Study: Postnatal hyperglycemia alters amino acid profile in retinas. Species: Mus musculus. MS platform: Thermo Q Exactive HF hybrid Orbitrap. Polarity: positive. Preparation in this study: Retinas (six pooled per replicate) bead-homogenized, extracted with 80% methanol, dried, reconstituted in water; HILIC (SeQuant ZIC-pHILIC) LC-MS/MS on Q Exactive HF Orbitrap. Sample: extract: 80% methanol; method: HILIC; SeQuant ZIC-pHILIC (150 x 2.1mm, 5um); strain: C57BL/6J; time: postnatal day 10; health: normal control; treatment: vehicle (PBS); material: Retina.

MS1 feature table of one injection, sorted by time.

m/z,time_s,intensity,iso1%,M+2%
176.072,406,1.6e5,-,-
331.165,406,1.2e5,32,-
212.040,406,6.5e4,-,-
152.107,406,5.9e4,-,-
165.496,406,4.0e4,-,-
247.092,406,3.8e4,-,-
166.680,406,3.7e4,-,-
165.499,406,3.2e4,-,-
144.081,407,3.8e5,12,-
107.050,407,3.5e5,7,-
330.059,407,2.2e5,17,-
246.133,407,1.9e5,13,-
190.086,407,1.7e5,14,-
194.084,407,1.2e5,-,-
217.140,407,1.1e5,-,-
432.137,407,5.1e4,-,-
294.154,407,5.0e4,-,-
93.070,407,3.8e4,-,-
98.078,407,3.8e4,-,-
166.676,407,3.2e4,-,-
875.916,407,3.0e4,-,-
276.180,409,2.8e5,14,-
167.083,409,2.5e5,-,-
91.055,409,1.2e5,-,-
167.050,409,9.4e4,-,-
124.085,409,8.9e4,-,-
144.065,409,8.7e4,-,-
114.073,409,8.5e4,-,-
231.170,409,8.0e4,-,-
244.063,409,7.9e4,-,-
251.125,409,6.2e4,-,-
421.138,409,6.0e4,-,-
341.192,409,5.9e4,-,-
159.113,409,5.2e4,-,-
329.005,409,4.0e4,-,-
734.569,409,3.8e4,-,-
113.108,409,3.7e4,-,-
378.177,409,3.6e4,-,-
121.065,409,3.6e4,-,-
353.424,409,3.5e4,-,-
466.098,409,3.5e4,-,-
441.089,409,3.2e4,-,-
149.060,410,3.7e5,10,-
136.958,410,1.5e5,-,-
137.133,410,1.5e5,-,-
159.064,410,1.3e5,-,-
169.084,410,1.2e5,-,-
140.079,410,1.2e5,-,-
227.139,410,9.8e4,-,-
212.038,410,8.4e4,-,-
121.078,410,8.3e4,-,-
158.090,410,8.1e4,-,-
302.217,410,7.8e4,-,-
404.218,410,7.3e4,-,-
331.128,410,7.3e4,-,-
198.095,410,7.2e4,-,-
174.107,410,6.1e4,-,-
353.147,410,4.4e4,-,-
102.047,410,4.4e4,-,-
152.038,410,4.3e4,-,-
213.094,410,4.2e4,-,-
352.123,410,4.2e4,-,-
140.082,410,3.1e4,-,-
374.105,410,2.9e4,-,-
303.122,411,1.6e5,17,-
215.139,411,1.5e5,-,-
136.987,411,1.1e5,-,-
137.161,411,8.0e4,-,-
324.106,411,5.0e4,-,-
199.116,411,4.5e4,-,-
148.039,411,4.3e4,-,-
628.314,411,4.2e4,-,-
301.171,411,3.8e4,-,-
461.619,411,3.7e4,-,-
137.083,411,3.7e4,-,-
186.935,411,3.5e4,-,-
403.097,411,2.9e4,-,-
128.101,413,3.1e5,-,-
120.057,413,2.6e5,-,-
311.148,413,2.1e5,-,-
220.077,413,1.3e5,-,-
149.023,413,1.3e5,-,-
166.163,413,9.5e4,-,-
137.077,413,8.6e4,-,-
222.790,413,7.3e4,-,-
129.078,413,6.6e4,-,-
136.606,413,5.4e4,-,-
137.490,413,5.3e4,-,-
102.055,413,5.2e4,-,-
137.488,413,4.7e4,-,-
226.191,413,4.1e4,-,-
163.079,413,3.8e4,-,-
407.138,413,3.6e4,-,-
313.149,413,3.5e4,-,-
115.403,413,3.0e4,-,-
133.840,413,2.9e4,-,-
176.156,414,1.7e5,-,-
159.065,414,1.3e5,-,-
137.104,414,1.3e5,-,-
158.992,414,1.2e5,-,-
370.115,414,1.1e5,-,-
138.079,414,8.2e4,-,-
167.129,414,6.0e4,-,-
346.088,414,5.1e4,-,-
295.159,414,4.7e4,-,-
129.132,414,4.3e4,-,-
904.774,414,4.3e4,-,-
231.097,414,3.6e4,-,-
279.248,414,3.2e4,-,-
182.103,415,2.1e5,-,-
302.029,415,9.3e4,-,-
397.111,415,6.1e4,-,-
876.118,415,5.3e4,-,-
404.142,415,5.2e4,-,-
160.062,415,4.0e4,-,-
157.077,415,3.1e4,-,-
301.139,415,3.0e4,-,-
110.035,417,2.7e5,-,-
119.036,417,2.1e5,-,-
311.040,417,1.9e5,-,-
296.063,417,1.8e5,-,-
160.025,417,1.4e5,-,-
239.994,417,8.9e4,-,-
94.041,417,8.5e4,-,-
317.048,417,5.9e4,-,-
136.603,417,5.5e4,-,-
198.123,417,4.7e4,-,-
146.027,417,4.5e4,-,-
148.039,417,3.3e4,-,-
170.096,417,3.0e4,-,-
307.151,418,5.9e4,-,-
274.081,418,5.7e4,-,-
137.491,418,5.4e4,-,-
236.149,418,3.1e4,-,-
164.038,419,6.7e4,-,-
876.318,419,4.0e4,-,-
137.018,421,3.4e5,-,-
386.118,421,6.8e4,-,-
222.791,421,4.7e4,-,-
203.102,421,4.6e4,-,-
142.086,421,4.0e4,-,-
153.071,421,4.0e4,-,-
246.145,421,3.4e4,-,-
368.070,421,3.0e4,-,-
250.042,422,6.9e4,-,-
401.250,422,3.0e4,-,-
241.992,422,2.9e4,-,-
202.991,423,8.9e4,-,-
136.988,423,8.6e4,-,-
137.020,423,4.8e4,-,-
201.123,423,3.8e4,-,-
136.935,423,3.1e4,-,-
241.112,424,6.5e4,-,-
112.072,424,3.9e4,-,-
162.984,426,4.0e4,-,-
222.079,426,3.4e4,-,-
125.071,427,1.0e5,-,-
148.060,427,7.9e4,-,-
455.188,427,6.2e4,-,-
244.111,427,4.0e4,-,-
269.124,428,3.2e5,14,-
139.098,428,2.0e5,-,-
206.102,428,1.7e5,-,-
139.018,428,1.2e5,-,-
250.079,428,1.1e5,13,-
256.059,428,4.7e4,-,-
242.113,428,4.3e4,-,-
144.928,428,3.5e4,-,-
113.048,428,3.4e4,-,-
186.112,428,3.4e4,-,-
168.946,429,4.9e4,-,-
162.022,429,4.0e4,-,-
158.081,429,3.7e4,-,-
197.078,429,3.4e4,-,-
146.045,429,3.3e4,-,-
106.972,429,3.1e4,-,-
275.157,431,1.6e5,-,-
262.110,431,9.8e4,13,-
148.097,431,3.0e4,-,-
263.168,432,3.6e5,6,-
172.097,432,2.5e5,7,-
132.074,432,1.6e5,-,-
286.089,432,3.4e4,-,-
234.982,432,3.1e4,-,-
216.058,433,8.1e4,-,-
137.027,433,6.0e4,-,-
139.148,434,5.9e4,-,-
176.066,436,2.4e5,-,-
188.128,436,4.6e4,-,-
329.142,436,4.5e4,-,-
258.108,437,1.1e5,-,-
193.095,437,9.7e4,-,-
177.088,437,9.3e4,-,-
126.066,437,6.0e4,-,-
156.077,437,5.5e4,-,-
183.083,437,5.1e4,-,-
239.102,437,3.9e4,-,-
261.121,437,3.6e4,-,-
423.112,437,3.4e4,-,-
217.068,439,3.7e5,-,-
221.092,439,9.9e4,11,-
261.043,439,5.7e4,-,-
118.050,439,4.3e4,-,-
138.103,440,7.5e4,-,-
154.084,440,5.8e4,-,-
255.095,440,4.7e4,-,-
83.022,440,3.5e4,-,-
121.096,441,1.3e5,-,-
86.111,441,1.0e5,-,-
139.088,441,7.4e4,-,-
258.094,441,5.4e4,-,-
343.189,441,3.7e4,-,-
181.039,441,3.4e4,-,-
133.133,441,3.3e4,-,-
102.085,441,3.3e4,-,-
107.967,443,2.7e5,-,-
209.092,443,1.2e5,-,-
319.054,443,8.7e4,-,-
210.079,443,7.1e4,-,-
145.105,443,6.8e4,-,-
227.113,443,3.4e4,-,-
241.079,444,3.1e5,-,-
133.099,444,1.5e5,-,-
122.069,444,1.4e5,-,-
243.170,444,1.4e5,-,-
350.192,444,9.4e4,-,-
370.233,444,8.9e4,-,-
427.108,444,8.7e4,-,-
192.944,444,8.6e4,-,-
148.993,444,6.7e4,-,-
413.141,444,6.3e4,-,-
359.103,444,5.1e4,-,-
245.149,444,4.3e4,-,-
103.064,444,3.2e4,-,-
78.067,444,2.9e4,-,-
204.067,446,3.2e5,-,-
186.087,446,1.6e5,-,-
461.025,446,4.9e4,-,-
485.148,446,4.6e4,-,-
357.209,446,3.3e4,-,-
269.165,447,3.5e4,-,-
184.060,447,3.5e4,-,-
395.043,447,3.3e4,-,-
102.086,447,3.1e4,-,-
376.047,448,2.4e5,-,-
137.017,448,2.2e5,-,-
180.145,448,1.7e5,-,-
139.089,448,1.5e5,-,-
121.049,448,9.2e4,-,-
86.083,448,8.3e4,-,-
509.160,448,7.3e4,-,-
103.070,448,7.0e4,-,-
166.097,448,5.0e4,-,-
128.071,448,4.2e4,-,-
102.091,448,3.4e4,-,-
401.186,450,2.2e5,-,-
644.128,450,1.0e5,-,-
110.072,450,5.2e4,-,-
126.078,450,5.1e4,-,-
141.123,450,4.3e4,-,-
519.229,450,4.0e4,-,-
190.082,451,2.3e5,-,-
204.318,451,5.3e4,-,-
136.064,452,1.4e5,-,-
102.091,452,6.2e4,-,-
439.193,452,5.3e4,-,-
204.196,452,4.0e4,-,-
388.135,454,2.4e5,24,-
204.926,454,1.2e5,-,-
203.921,454,1.1e5,-,-
204.167,454,8.7e4,-,-
204.078,454,7.8e4,-,-
628.310,454,6.6e4,-,-
204.189,454,5.4e4,-,-
876.119,454,4.9e4,-,-
133.840,454,4.1e4,-,-
69.812,454,4.1e4,-,-
83.075,454,3.6e4,-,-
442.094,454,3.4e4,-,-
205.072,456,2.9e5,-,-
269.009,456,2.6e5,-,-
203.323,456,1.3e5,-,-
100.112,456,8.9e4,-,-
150.077,456,6.9e4,-,-
353.423,456,5.4e4,-,-
100.529,456,4.4e4,-,-
233.113,457,2.2e5,-,-
314.145,457,1.9e5,-,-
300.120,457,1.3e5,-,-
186.112,457,1.2e5,-,-
373.163,457,8.0e4,-,-
904.778,457,8.0e4,-,-
130.077,457,7.5e4,-,-
576.128,457,7.3e4,-,-
214.099,457,6.7e4,-,-
133.841,457,6.2e4,-,-
115.403,457,5.6e4,-,-
410.117,457,5.0e4,-,-
186.934,457,4.7e4,-,-
78.267,457,4.0e4,-,-
184.058,459,2.7e5,-,-
178.072,459,2.5e5,-,-
110.035,459,1.9e5,-,-
222.793,459,1.4e5,-,-
203.318,459,1.3e5,-,-
204.932,459,1.2e5,-,-
581.133,459,1.0e5,-,-
480.176,459,1.0e5,-,-
353.428,459,7.5e4,-,-
126.055,459,7.2e4,-,-
69.812,459,4.7e4,-,-
88.356,459,4.4e4,-,-
168.090,460,3.7e5,-,-
81.045,460,7.7e4,-,-
115.404,460,6.5e4,-,-
575.125,461,2.7e5,-,-
163.073,461,2.5e5,-,-
204.018,461,2.3e5,-,-
373.061,461,2.0e5,-,-
204.229,461,1.9e5,-,-
119.035,461,1.8e5,-,-
160.097,461,1.4e5,-,-
204.169,461,1.0e5,-,-
117.103,461,8.8e4,-,-
155.045,461,8.0e4,-,-
904.766,461,7.6e4,-,-
204.326,461,7.4e4,-,-
279.249,461,7.1e4,-,-
282.100,461,6.4e4,-,-
100.529,461,5.5e4,-,-
202.228,461,4.9e4,-,-
202.118,461,4.8e4,-,-
94.041,461,4.6e4,-,-
88.357,461,3.6e4,-,-
502.158,463,3.4e5,-,-
269.006,463,2.1e5,-,-
144.065,463,1.3e5,-,-
206.040,463,1.3e5,-,-
380.131,463,1.3e5,-,-
106.087,463,1.3e5,-,-
321.202,463,9.2e4,-,-
212.150,463,8.2e4,-,-
461.619,463,6.2e4,-,-
198.123,463,5.9e4,-,-
186.935,463,5.4e4,-,-
329.005,463,4.3e4,-,-
402.113,464,8.8e4,-,-
290.979,464,6.8e4,-,-
146.165,464,4.5e4,-,-
279.159,464,4.4e4,-,-
133.840,464,4.4e4,-,-
292.067,466,1.3e5,-,-
69.071,466,1.1e5,-,-
180.159,466,4.5e4,-,-
408.149,466,3.7e4,-,-
313.051,467,2.6e5,-,-
139.148,467,2.2e5,-,-
118.157,467,1.8e5,-,-
86.111,467,1.3e5,-,-
118.058,467,5.9e4,-,-
479.149,467,5.1e4,-,-
376.101,467,3.9e4,-,-
320.181,468,2.0e5,-,-
343.189,468,9.0e4,-,-
327.198,468,8.2e4,-,-
117.732,468,6.8e4,-,-
118.442,468,6.8e4,-,-
117.734,468,4.1e4,-,-
127.073,470,1.9e5,-,-
91.107,470,1.4e5,-,-
390.150,470,7.9e4,-,-
154.083,470,3.7e4,-,-
257.147,471,1.7e5,-,-
176.066,471,1.4e5,-,-
198.196,471,1.3e5,-,-
125.071,471,9.9e4,-,-
222.794,471,9.1e4,-,-
227.139,471,7.7e4,-,-
129.066,471,7.2e4,-,-
350.207,471,6.9e4,-,-
141.123,471,6.3e4,-,-
218.138,471,5.9e4,-,-
216.058,471,5.3e4,-,-
628.319,471,5.3e4,-,-
131.090,471,5.1e4,-,-
80.050,471,3.3e4,-,-
70.066,471,2.9e4,-,-
211.069,472,3.3e5,-,-
235.165,472,3.0e5,-,-
86.083,472,1.1e5,-,-
128.953,472,8.6e4,-,-
183.083,472,5.8e4,-,-
166.097,472,5.1e4,-,-
186.936,472,4.8e4,-,-
370.233,472,4.1e4,-,-
172.060,474,2.2e5,-,-
138.122,474,7.4e4,-,-
88.061,474,6.7e4,-,-
92.094,474,6.0e4,-,-
153.071,474,6.0e4,-,-
